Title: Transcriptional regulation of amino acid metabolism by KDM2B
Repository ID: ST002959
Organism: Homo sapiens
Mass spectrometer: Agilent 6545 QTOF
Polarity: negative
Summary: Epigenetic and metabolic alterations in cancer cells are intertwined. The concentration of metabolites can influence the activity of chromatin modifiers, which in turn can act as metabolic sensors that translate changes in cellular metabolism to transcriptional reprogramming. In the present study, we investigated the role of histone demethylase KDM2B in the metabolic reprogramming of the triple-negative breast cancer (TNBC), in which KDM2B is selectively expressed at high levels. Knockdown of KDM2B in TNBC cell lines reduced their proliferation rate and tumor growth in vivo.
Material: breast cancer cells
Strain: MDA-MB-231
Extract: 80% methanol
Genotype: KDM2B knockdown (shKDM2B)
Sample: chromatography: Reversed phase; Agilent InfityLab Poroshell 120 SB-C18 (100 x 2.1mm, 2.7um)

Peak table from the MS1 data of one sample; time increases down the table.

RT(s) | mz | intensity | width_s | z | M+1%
5 | 233.154 | 7.3e4 | 8 | 1 | 15
5 | 207.836 | 2.2e5 | 26 | - | -
10 | 117.018 | 9.2e4 | 7 | - | -
15 | 162.985 | 6.8e4 | 28 | - | -
28 | 192.928 | 4.7e4 | 4 | - | -
31 | 312.095 | 4.1e4 | 58 | - | -
34 | 188.024 | 4.3e4 | 49 | - | -
40 | 116.927 | 1.1e5 | 40 | - | -
40 | 219.031 | 4.8e4 | 49 | - | -
40 | 197.066 | 4.3e4 | 50 | - | -
40 | 151.060 | 4.0e4 | 43 | - | -
41 | 162.985 | 6.1e4 | 10 | - | -
42 | 135.029 | 2.5e5 | 52 | - | -
42 | 189.020 | 1.8e5 | 49 | - | -
43 | 207.931 | 1.8e5 | 14 | - | -
49 | 174.044 | 7.9e4 | 51 | - | -
49 | 205.051 | 7.0e4 | 49 | - | -
53 | 207.836 | 3.1e5 | 13 | - | -
53 | 163.005 | 4.3e4 | 3 | - | -
53 | 123.945 | 8.7e4 | 14 | - | -
54 | 136.908 | 1.1e5 | 11 | - | -
54 | 192.928 | 8.4e4 | 12 | - | -
54 | 182.896 | 7.8e4 | 11 | - | -
54 | 180.899 | 2.4e5 | 12 | - | -
54 | 170.870 | 6.2e4 | 11 | - | -
54 | 138.906 | 3.9e4 | 9 | - | -
54 | 336.859 | 3.8e4 | 7 | - | -
55 | 207.931 | 2.5e5 | 7 | - | -
55 | 219.931 | 7.2e4 | 11 | - | -
55 | 409.267 | 6.1e4 | 7 | 1 | 19
56 | 178.977 | 2.7e5 | 3 | - | -
56 | 206.972 | 1.8e5 | 3 | - | -
56 | 102.947 | 9.1e4 | 7 | - | -
56 | 117.018 | 9.0e4 | 11 | - | -
56 | 172.867 | 4.1e4 | 10 | - | -
56 | 352.209 | 1.5e5 | 6 | 1 | 16
56 | 342.180 | 6.1e4 | 5 | 1 | 14
56 | 222.984 | 5.7e4 | 4 | - | -
56 | 126.880 | 4.3e4 | 14 | - | -
57 | 644.275 | 2.2e5 | 7 | 1 | 24
57 | 626.265 | 9.6e4 | 7 | 1 | 25
57 | 211.873 | 4.5e4 | 10 | - | -
57 | 634.246 | 4.4e4 | 7 | 1 | 26
58 | 166.923 | 1.5e5 | 6 | - | -
58 | 320.887 | 1.4e5 | 5 | - | -
58 | 217.865 | 1.2e5 | 11 | - | -
59 | 187.872 | 4.5e4 | 14 | - | -
59 | 191.945 | 4.5e4 | 4 | - | -
59 | 304.908 | 3.4e5 | 5 | 1 | 22
59 | 278.907 | 2.8e5 | 4 | 1 | 12
59 | 418.893 | 2.1e5 | 3 | - | -
59 | 234.977 | 1.5e5 | 5 | - | -
59 | 138.920 | 1.3e5 | 4 | 1 | 10
59 | 392.888 | 9.4e4 | 3 | 1 | 30
59 | 122.951 | 6.2e4 | 4 | - | -
59 | 252.901 | 4.8e4 | 4 | - | -
59 | 419.891 | 4.8e4 | 3 | - | -
59 | 210.949 | 4.5e4 | 4 | - | -
59 | 227.894 | 4.3e4 | 9 | - | -
59 | 420.184 | 3.9e4 | 4 | 1 | 22
60 | 168.835 | 3.2e5 | 4 | - | -
60 | 516.897 | 2.0e5 | 3 | 1 | 37
60 | 198.922 | 2.0e5 | 3 | - | -
60 | 215.868 | 1.6e5 | 12 | - | -
60 | 225.897 | 1.6e5 | 11 | - | -
60 | 154.932 | 1.6e5 | 4 | - | -
60 | 312.903 | 1.5e5 | 4 | - | -
60 | 244.963 | 1.5e5 | 4 | 1 | 25
60 | 500.920 | 1.4e5 | 2 | - | -
60 | 302.969 | 1.3e5 | 3 | - | -
60 | 178.948 | 1.1e5 | 4 | - | -
60 | 200.919 | 1.1e5 | 5 | - | -
60 | 376.910 | 1.1e5 | 3 | - | -
60 | 189.989 | 1.1e5 | 4 | - | -
60 | 314.900 | 1.1e5 | 3 | - | -
60 | 434.866 | 9.3e4 | 4 | 1 | 18
60 | 220.996 | 9.3e4 | 4 | - | -
60 | 532.875 | 8.9e4 | 3 | - | -
60 | 276.954 | 8.9e4 | 2 | - | -
60 | 186.972 | 7.9e4 | 4 | - | -
60 | 501.921 | 7.7e4 | 3 | - | -
60 | 318.947 | 7.3e4 | 4 | - | -
60 | 322.941 | 7.2e4 | 3 | 1 | 20
60 | 502.917 | 7.2e4 | 2 | 1 | 45
60 | 420.888 | 6.9e4 | 3 | - | -
60 | 474.922 | 6.2e4 | 2 | - | -
60 | 254.898 | 6.0e4 | 4 | - | -
60 | 328.880 | 5.7e4 | 3 | - | -
60 | 390.934 | 5.4e4 | 2 | - | -
60 | 377.912 | 5.4e4 | 3 | - | -
60 | 597.151 | 5.0e4 | 3 | - | -
60 | 348.958 | 4.6e4 | 3 | - | -
60 | 442.861 | 4.3e4 | 3 | - | -
61 | 163.041 | 7.2e4 | 8 | - | -
61 | 324.964 | 2.2e5 | 2 | - | -
61 | 326.903 | 1.7e5 | 3 | - | -
62 | 121.028 | 1.8e5 | 5 | - | -
62 | 308.981 | 1.7e5 | 3 | - | -
62 | 404.881 | 9.0e4 | 3 | - | -
63 | 442.894 | 2.8e5 | 3 | - | -
63 | 906.841 | 2.7e5 | 3 | - | -
63 | 374.906 | 2.6e5 | 3 | - | -
63 | 578.870 | 2.4e5 | 3 | - | -
63 | 748.872 | 2.3e5 | 3 | - | -
63 | 510.881 | 2.3e5 | 3 | - | -
63 | 816.858 | 2.0e5 | 3 | - | -
63 | 376.969 | 2.0e5 | 3 | - | -
63 | 646.858 | 2.0e5 | 2 | - | -
63 | 884.845 | 1.6e5 | 3 | - | -
63 | 922.816 | 1.3e5 | 3 | 1 | 66
63 | 948.825 | 1.2e5 | 3 | - | -
63 | 729.852 | 1.1e5 | 3 | - | -
63 | 101.023 | 1.1e5 | 3 | - | -
64 | 721.862 | 3.3e5 | 3 | - | -
64 | 857.840 | 2.1e5 | 2 | - | -
64 | 767.356 | 2.0e5 | 3 | - | -
64 | 963.832 | 1.9e5 | 4 | - | -
64 | 895.843 | 1.7e5 | 2 | - | -
64 | 705.885 | 1.7e5 | 2 | - | -
64 | 787.845 | 1.3e5 | 3 | - | -
64 | 742.852 | 1.2e5 | 3 | - | -
64 | 930.838 | 9.5e4 | 2 | - | -
65 | 128.958 | 3.1e5 | 4 | - | -
68 | 535.645 | 1.8e5 | 5 | - | -
70 | 492.655 | 2.4e5 | 4 | - | -
70 | 405.717 | 2.1e5 | 5 | - | -
70 | 834.417 | 1.3e5 | 3 | - | -
70 | 702.534 | 3.4e5 | 6 | 1 | 27
70 | 553.610 | 3.3e5 | 4 | 1 | 51
70 | 166.859 | 3.3e5 | 6 | - | -
70 | 551.612 | 3.2e5 | 4 | - | -
70 | 808.401 | 3.1e5 | 3 | - | -
70 | 494.652 | 3.0e5 | 4 | - | -
70 | 478.668 | 2.9e5 | 3 | 1 | 48
70 | 814.391 | 2.8e5 | 3 | - | -
70 | 804.449 | 2.7e5 | 3 | - | -
70 | 670.525 | 2.7e5 | 2 | - | -
70 | 614.594 | 2.6e5 | 3 | - | -
70 | 380.741 | 2.6e5 | 4 | - | -
70 | 611.567 | 2.4e5 | 5 | - | -
70 | 662.544 | 2.4e5 | 4 | - | -
70 | 351.761 | 2.4e5 | 3 | - | -
70 | 583.588 | 2.4e5 | 5 | - | -
70 | 385.716 | 2.3e5 | 4 | - | -
70 | 639.548 | 2.3e5 | 3 | - | -
70 | 610.568 | 2.0e5 | 4 | - | -
70 | 632.558 | 2.0e5 | 4 | - | -
70 | 640.608 | 1.9e5 | 7 | - | -
70 | 609.570 | 1.9e5 | 4 | - | -
70 | 728.482 | 1.8e5 | 3 | - | -
70 | 657.513 | 1.8e5 | 3 | - | -
70 | 378.744 | 1.7e5 | 5 | - | -
70 | 658.551 | 1.7e5 | 5 | - | -
70 | 822.441 | 1.6e5 | 3 | - | -
70 | 641.546 | 1.6e5 | 3 | - | -
70 | 118.929 | 1.4e5 | 3 | - | -
70 | 759.490 | 1.3e5 | 3 | - | -
70 | 424.718 | 1.2e5 | 5 | - | -
71 | 812.394 | 3.5e5 | 3 | - | -
71 | 660.546 | 3.4e5 | 5 | - | -
71 | 414.736 | 3.3e5 | 3 | - | -
71 | 601.584 | 3.1e5 | 4 | - | -
71 | 634.524 | 3.1e5 | 3 | - | -
71 | 790.431 | 3.0e5 | 4 | - | -
71 | 555.637 | 2.5e5 | 3 | - | -
71 | 581.590 | 2.5e5 | 4 | - | -
71 | 571.607 | 2.5e5 | 4 | - | -
71 | 719.498 | 2.4e5 | 3 | - | -
71 | 854.426 | 2.4e5 | 3 | - | -
71 | 649.527 | 2.3e5 | 3 | - | -
71 | 720.498 | 2.3e5 | 4 | - | -
71 | 776.459 | 2.2e5 | 3 | - | -
71 | 682.546 | 2.2e5 | 5 | - | -
71 | 579.594 | 2.1e5 | 3 | - | -
71 | 694.480 | 2.1e5 | 3 | - | -
71 | 856.424 | 2.0e5 | 3 | - | -
71 | 760.491 | 1.9e5 | 3 | - | -
71 | 495.650 | 1.8e5 | 5 | - | -
71 | 651.547 | 1.8e5 | 3 | - | -
71 | 349.764 | 1.8e5 | 2 | - | -
71 | 691.516 | 1.8e5 | 3 | - | -
71 | 647.530 | 1.7e5 | 3 | - | -
71 | 669.527 | 1.6e5 | 3 | - | -
71 | 395.733 | 1.6e5 | 5 | - | -
71 | 599.554 | 1.6e5 | 3 | - | -
71 | 727.482 | 1.6e5 | 3 | - | -
71 | 659.539 | 1.6e5 | 3 | - | -
71 | 717.499 | 1.6e5 | 3 | - | -
71 | 730.512 | 1.6e5 | 3 | - | -
71 | 778.456 | 1.4e5 | 4 | - | -
71 | 737.465 | 1.4e5 | 3 | - | -
71 | 425.711 | 1.2e5 | 5 | - | -
71 | 788.435 | 1.1e5 | 3 | - | -
72 | 600.590 | 3.3e5 | 3 | - | -
72 | 441.718 | 3.3e5 | 5 | - | -
72 | 367.752 | 3.0e5 | 4 | - | -
72 | 718.506 | 2.8e5 | 4 | - | -
72 | 615.595 | 2.6e5 | 5 | - | -
72 | 700.537 | 2.5e5 | 3 | - | -
72 | 582.621 | 2.5e5 | 5 | - | -
72 | 692.483 | 2.4e5 | 4 | - | -
72 | 689.519 | 1.9e5 | 3 | - | -
72 | 339.771 | 1.8e5 | 3 | - | -
72 | 447.708 | 1.8e5 | 3 | - | -
72 | 376.896 | 1.8e5 | 3 | - | -
72 | 475.651 | 1.7e5 | 3 | - | -
72 | 482.679 | 1.6e5 | 4 | - | -
72 | 696.476 | 1.4e5 | 4 | - | -
72 | 507.664 | 1.4e5 | 5 | - | -
72 | 376.738 | 1.1e5 | 5 | - | -
72 | 491.657 | 1.1e5 | 4 | - | -
72 | 399.862 | 3.4e5 | 3 | - | -
72 | 451.867 | 2.8e5 | 3 | - | -
72 | 496.808 | 2.7e5 | 3 | - | -
72 | 459.819 | 2.4e5 | 3 | - | -
72 | 297.883 | 2.3e5 | 3 | - | -
72 | 176.008 | 2.0e5 | 4 | - | -
72 | 299.880 | 2.0e5 | 4 | - | -
72 | 579.777 | 1.9e5 | 3 | - | -
72 | 357.839 | 1.7e5 | 3 | - | -
72 | 355.842 | 1.3e5 | 3 | - | -
73 | 513.868 | 3.3e5 | 3 | - | -
73 | 628.677 | 3.1e5 | 4 | - | -
73 | 277.991 | 3.0e5 | 3 | - | -
73 | 343.901 | 2.9e5 | 3 | - | -
73 | 301.925 | 2.9e5 | 3 | - | -
73 | 183.962 | 2.8e5 | 5 | - | -
73 | 319.921 | 2.8e5 | 3 | - | -
73 | 382.935 | 2.6e5 | 3 | - | -
73 | 183.035 | 2.6e5 | 4 | - | -
73 | 341.903 | 2.5e5 | 4 | - | -
73 | 241.921 | 2.5e5 | 3 | - | -
73 | 239.924 | 2.5e5 | 6 | - | -
73 | 321.919 | 2.3e5 | 3 | - | -
73 | 359.884 | 1.9e5 | 4 | - | -
73 | 519.821 | 1.9e5 | 3 | - | -
73 | 571.826 | 1.8e5 | 3 | - | -
73 | 350.031 | 1.8e5 | 4 | - | -
74 | 407.945 | 3.4e5 | 3 | - | -
74 | 316.012 | 3.4e5 | 3 | - | -
74 | 465.903 | 3.4e5 | 3 | - | -
74 | 457.953 | 3.3e5 | 3 | - | -
74 | 342.874 | 3.3e5 | 6 | - | -
74 | 534.741 | 3.3e5 | 4 | - | -
74 | 515.912 | 3.3e5 | 2 | - | -
74 | 406.779 | 3.2e5 | 4 | - | -
74 | 474.787 | 3.0e5 | 4 | - | -
74 | 230.858 | 2.9e5 | 5 | - | -
74 | 325.960 | 2.8e5 | 3 | - | -
74 | 476.783 | 2.7e5 | 3 | - | -
74 | 354.072 | 2.7e5 | 3 | - | -
74 | 225.061 | 2.6e5 | 10 | - | -
74 | 286.060 | 2.5e5 | 3 | - | -
74 | 294.069 | 2.4e5 | 3 | - | -
74 | 373.971 | 2.4e5 | 3 | - | -
74 | 442.938 | 2.3e5 | 3 | - | -
74 | 585.866 | 2.2e5 | 5 | - | -
74 | 306.968 | 2.1e5 | 3 | - | -
74 | 466.735 | 2.1e5 | 5 | - | -
74 | 189.988 | 2.0e5 | 3 | - | -
74 | 356.825 | 2.0e5 | 2 | - | -
74 | 592.701 | 1.9e5 | 3 | - | -
74 | 242.079 | 1.9e5 | 3 | - | -
74 | 375.968 | 1.7e5 | 3 | - | -
74 | 573.870 | 1.6e5 | 3 | - | -
74 | 212.023 | 1.6e5 | 7 | - | -
74 | 159.005 | 1.6e5 | 3 | - | -
74 | 365.073 | 1.5e5 | 5 | - | -
74 | 207.044 | 1.5e5 | 3 | - | -
74 | 432.771 | 1.5e5 | 5 | - | -
74 | 318.042 | 1.4e5 | 3 | - | -
74 | 339.991 | 1.4e5 | 3 | - | -
74 | 119.034 | 1.4e5 | 6 | - | -
74 | 596.742 | 1.4e5 | 5 | - | -
74 | 439.880 | 1.4e5 | 3 | - | -
74 | 251.989 | 1.4e5 | 3 | - | -
74 | 426.781 | 1.3e5 | 4 | - | -
74 | 412.031 | 1.1e5 | 3 | - | -
74 | 192.988 | 8.5e4 | 5 | - | -
74 | 435.972 | 3.4e5 | 3 | - | -
74 | 348.820 | 3.4e5 | 5 | - | -
74 | 378.012 | 3.4e5 | 3 | - | -
74 | 674.780 | 3.3e5 | 3 | - | -
74 | 696.763 | 3.2e5 | 3 | - | -
74 | 632.719 | 3.1e5 | 3 | - | -
74 | 516.802 | 3.0e5 | 3 | - | -
74 | 430.822 | 3.0e5 | 3 | - | -
74 | 172.898 | 2.9e5 | 5 | - | -
74 | 416.828 | 2.7e5 | 3 | - | -
74 | 492.824 | 2.6e5 | 3 | - | -
74 | 326.109 | 2.6e5 | 3 | - | -
74 | 512.909 | 2.2e5 | 3 | - | -
74 | 692.721 | 2.1e5 | 3 | - | -
74 | 497.971 | 2.1e5 | 3 | - | -
74 | 516.950 | 1.9e5 | 4 | - | -
74 | 577.913 | 1.7e5 | 3 | - | -
74 | 501.881 | 1.7e5 | 3 | - | -
74 | 527.905 | 1.6e5 | 3 | - | -
74 | 399.994 | 1.6e5 | 3 | - | -
74 | 362.998 | 1.5e5 | 3 | - | -
74 | 654.702 | 1.5e5 | 3 | - | -
74 | 694.721 | 1.4e5 | 3 | - | -
74 | 636.761 | 1.4e5 | 3 | - | -
74 | 478.829 | 1.4e5 | 4 | - | -
74 | 193.998 | 1.4e5 | 4 | - | -
74 | 117.018 | 1.3e5 | 7 | - | -
74 | 428.778 | 1.2e5 | 3 | - | -
74 | 403.792 | 1.2e5 | 4 | - | -
74 | 171.005 | 1.2e5 | 5 | - | -
74 | 173.021 | 1.0e5 | 4 | - | -
74 | 110.000 | 9.7e4 | 3 | - | -
74 | 156.006 | 9.5e4 | 4 | - | -
75 | 343.091 | 3.2e5 | 5 | - | -
75 | 247.056 | 2.8e5 | 4 | - | -
75 | 594.746 | 1.8e5 | 4 | - | -
75 | 405.091 | 1.6e5 | 4 | - | -
75 | 122.974 | 1.5e5 | 5 | - | -
75 | 754.723 | 1.5e5 | 3 | - | -
75 | 190.904 | 1.4e5 | 4 | - | -
75 | 727.037 | 1.3e5 | 9 | - | -
75 | 374.861 | 1.2e5 | 4 | - | -
75 | 152.001 | 1.1e5 | 6 | - | -
75 | 422.803 | 9.0e4 | 3 | - | -
76 | 197.021 | 3.0e5 | 8 | - | -
76 | 136.032 | 2.6e5 | 6 | - | -
76 | 300.049 | 2.6e5 | 8 | - | -
76 | 135.893 | 1.6e5 | 8 | - | -
76 | 406.075 | 1.3e5 | 4 | - | -
76 | 867.973 | 1.2e5 | 6 | - | -
76 | 345.088 | 1.2e5 | 5 | - | -
76 | 257.811 | 1.1e5 | 5 | - | -
76 | 480.451 | 1.0e5 | 3 | - | -
76 | 587.915 | 9.3e4 | 3 | - | -
76 | 645.876 | 8.1e4 | 3 | - | -
76 | 463.914 | 2.8e5 | 4 | - | -
76 | 285.998 | 2.3e5 | 3 | - | -
76 | 233.077 | 2.0e5 | 5 | - | -
76 | 377.085 | 1.9e5 | 5 | - | -
76 | 523.871 | 1.8e5 | 3 | - | -
76 | 525.915 | 1.6e5 | 3 | - | -
76 | 467.957 | 1.4e5 | 3 | - | -
76 | 824.010 | 1.4e5 | 3 | - | -
76 | 581.831 | 1.4e5 | 3 | - | -
76 | 511.451 | 1.4e5 | 4 | - | -
76 | 583.876 | 1.3e5 | 3 | - | -
76 | 579.832 | 1.2e5 | 3 | - | -
76 | 428.058 | 1.0e5 | 4 | - | -
76 | 639.785 | 1.0e5 | 5 | - | -
76 | 570.409 | 9.7e4 | 3 | - | -
76 | 845.992 | 9.1e4 | 6 | - | -
76 | 571.430 | 8.0e4 | 3 | - | -
76 | 210.962 | 7.1e4 | 4 | - | -
77 | 343.956 | 3.4e5 | 4 | - | -
77 | 345.954 | 2.7e5 | 3 | - | -
77 | 521.874 | 2.3e5 | 3 | - | -
77 | 222.007 | 2.2e5 | 3 | - | -
77 | 465.913 | 2.0e5 | 3 | - | -
77 | 281.956 | 2.0e5 | 4 | - | -
77 | 341.912 | 1.9e5 | 3 | - | -
77 | 307.980 | 1.9e5 | 3 | - | -
77 | 245.979 | 1.6e5 | 3 | - | -
77 | 461.872 | 1.6e5 | 4 | - | -
77 | 339.915 | 1.6e5 | 4 | - | -
77 | 188.020 | 1.4e5 | 5 | - | -
77 | 459.874 | 1.4e5 | 3 | - | -
77 | 366.057 | 1.4e5 | 5 | - | -
77 | 199.018 | 1.2e5 | 5 | - | -
77 | 318.059 | 1.1e5 | 5 | - | -
77 | 267.963 | 1.1e5 | 5 | - | -
77 | 590.657 | 9.8e4 | 5 | - | -
77 | 365.938 | 9.3e4 | 3 | - | -
77 | 247.976 | 9.2e4 | 4 | - | -
77 | 401.771 | 8.6e4 | 3 | - | -
77 | 641.833 | 7.7e4 | 3 | - | -
77 | 169.833 | 7.4e4 | 3 | - | -
77 | 180.930 | 7.1e4 | 4 | - | -
77 | 231.931 | 6.8e4 | 5 | - | -
77 | 188.896 | 5.9e4 | 7 | - | -
78 | 153.867 | 2.4e5 | 6 | - | -
78 | 155.864 | 1.7e5 | 5 | - | -
78 | 412.739 | 1.6e5 | 6 | - | -
78 | 519.830 | 1.4e5 | 3 | - | -
78 | 305.935 | 1.2e5 | 3 | - | -
78 | 283.078 | 1.2e5 | 3 | - | -
78 | 704.051 | 1.1e5 | 8 | - | -
78 | 539.409 | 1.0e5 | 5 | - | -
78 | 523.077 | 8.9e4 | 6 | - | -
78 | 577.787 | 8.6e4 | 3 | - | -
78 | 515.787 | 7.1e4 | 3 | - | -
78 | 129.018 | 5.2e4 | 7 | - | -
79 | 193.815 | 2.0e5 | 7 | - | -
79 | 506.674 | 1.8e5 | 5 | - | -
79 | 149.044 | 1.5e5 | 8 | - | -
79 | 408.745 | 1.4e5 | 5 | - | -
79 | 468.701 | 1.3e5 | 6 | - | -
79 | 344.075 | 1.2e5 | 5 | - | -
79 | 158.845 | 9.9e4 | 5 | - | -
79 | 191.019 | 9.9e4 | 6 | - | -
79 | 759.127 | 8.1e4 | 3 | - | -
79 | 644.574 | 5.8e4 | 4 | - | -
